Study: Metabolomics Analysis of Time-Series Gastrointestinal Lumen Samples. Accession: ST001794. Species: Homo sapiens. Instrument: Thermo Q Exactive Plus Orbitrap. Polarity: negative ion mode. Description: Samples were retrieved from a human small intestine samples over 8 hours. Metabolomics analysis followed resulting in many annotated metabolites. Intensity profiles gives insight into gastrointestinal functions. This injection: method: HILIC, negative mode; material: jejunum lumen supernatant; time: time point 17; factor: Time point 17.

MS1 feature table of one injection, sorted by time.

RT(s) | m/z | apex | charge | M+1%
282 | 160.934 | 1.0e5 | - | -
282 | 92.926 | 8.1e4 | - | -
282 | 181.028 | 7.5e4 | - | -
282 | 248.921 | 7.4e4 | - | -
282 | 192.997 | 2.2e5 | - | -
282 | 226.995 | 2.0e5 | - | -
282 | 133.030 | 1.9e5 | - | -
282 | 148.978 | 9.1e4 | - | -
282 | 237.004 | 8.8e4 | 1 | 21
282 | 257.818 | 7.9e4 | - | -
283 | 61.987 | 5.7e5 | - | -
283 | 114.023 | 4.6e5 | - | -
283 | 229.951 | 2.4e5 | - | -
283 | 179.032 | 1.0e5 | - | -
283 | 188.919 | 1.0e5 | - | -
283 | 240.977 | 9.0e4 | - | -
283 | 157.010 | 2.6e5 | - | -
283 | 146.981 | 2.6e5 | - | -
283 | 238.076 | 2.3e5 | 2 | 27
283 | 134.863 | 5.4e5 | - | -
283 | 115.919 | 2.4e5 | - | -
283 | 186.921 | 1.5e5 | - | -
283 | 171.830 | 1.2e5 | - | -
283 | 159.026 | 7.7e4 | - | -
284 | 169.832 | 2.2e5 | - | -
284 | 167.835 | 2.0e5 | - | -
284 | 194.992 | 9.8e4 | - | -
284 | 255.821 | 8.9e4 | - | -
284 | 103.002 | 8.3e4 | - | -
284 | 197.807 | 2.9e5 | - | -
284 | 87.007 | 2.2e5 | - | -
284 | 195.809 | 2.2e5 | - | -
284 | 199.804 | 1.4e5 | - | -
284 | 557.313 | 9.6e4 | 1 | 34
284 | 140.984 | 8.4e4 | - | -
284 | 136.861 | 2.4e5 | - | -
284 | 171.945 | 9.3e4 | - | -
285 | 65.013 | 2.6e5 | - | -
285 | 91.027 | 2.9e5 | - | -
286 | 227.935 | 8.5e4 | - | -
287 | 546.323 | 4.9e5 | - | -
287 | 221.011 | 1.2e5 | - | -
287 | 448.473 | 4.4e5 | - | -
287 | 448.237 | 1.1e5 | - | -
288 | 100.932 | 6.5e5 | - | -
288 | 512.305 | 1.7e5 | - | -
288 | 450.934 | 1.3e5 | - | -
288 | 448.125 | 4.9e5 | - | -
288 | 213.003 | 1.6e5 | - | -
288 | 100.932 | 6.1e5 | - | -
288 | 449.477 | 1.5e5 | - | -
288 | 194.992 | 1.3e5 | - | -
288 | 448.490 | 2.9e5 | - | -
288 | 92.024 | 7.5e4 | - | -
289 | 250.071 | 8.7e4 | - | -
289 | 449.356 | 1.1e5 | - | -
289 | 511.300 | 6.7e5 | - | -
289 | 448.247 | 1.6e5 | - | -
289 | 448.217 | 8.1e4 | - | -
290 | 448.140 | 5.0e5 | 1 | 31
290 | 449.489 | 1.6e5 | - | -
290 | 304.206 | 7.6e4 | - | -
290 | 540.335 | 5.9e5 | 1 | 25
291 | 232.930 | 1.1e5 | - | -
291 | 484.281 | 4.3e5 | 1 | 34
291 | 130.049 | 1.0e5 | - | -
291 | 112.578 | 8.8e4 | - | -
291 | 112.327 | 5.3e5 | - | -
291 | 548.231 | 3.1e5 | 1 | 39
291 | 112.329 | 2.6e5 | - | -
291 | 589.232 | 1.7e5 | - | -
291 | 546.203 | 1.1e5 | - | -
291 | 99.736 | 7.9e4 | - | -
293 | 304.208 | 1.5e5 | - | -
294 | 557.313 | 8.8e4 | - | -
294 | 448.131 | 7.1e5 | 1 | 28
294 | 449.337 | 3.1e5 | - | -
294 | 448.247 | 2.5e5 | - | -
294 | 538.320 | 2.3e5 | - | -
294 | 545.326 | 1.6e5 | - | -
295 | 516.292 | 1.6e5 | - | -
295 | 446.290 | 6.5e5 | 1 | 24
295 | 448.124 | 6.5e5 | 1 | 30
295 | 448.470 | 6.1e5 | - | -
295 | 547.326 | 1.7e5 | - | -
295 | 566.329 | 1.4e5 | - | -
295 | 222.076 | 8.3e4 | - | -
295 | 548.205 | 7.9e4 | - | -
295 | 191.018 | 9.5e4 | - | -
295 | 149.993 | 9.3e4 | - | -
296 | 100.932 | 6.4e5 | - | -
296 | 531.298 | 1.1e5 | - | -
297 | 540.335 | 3.5e5 | 1 | 32
297 | 448.383 | 1.0e5 | - | -
297 | 450.929 | 8.4e4 | - | -
298 | 449.322 | 5.4e5 | - | -
298 | 448.363 | 2.4e5 | - | -
298 | 552.315 | 9.5e4 | - | -
298 | 543.227 | 9.5e4 | - | -
298 | 227.935 | 8.1e4 | - | -
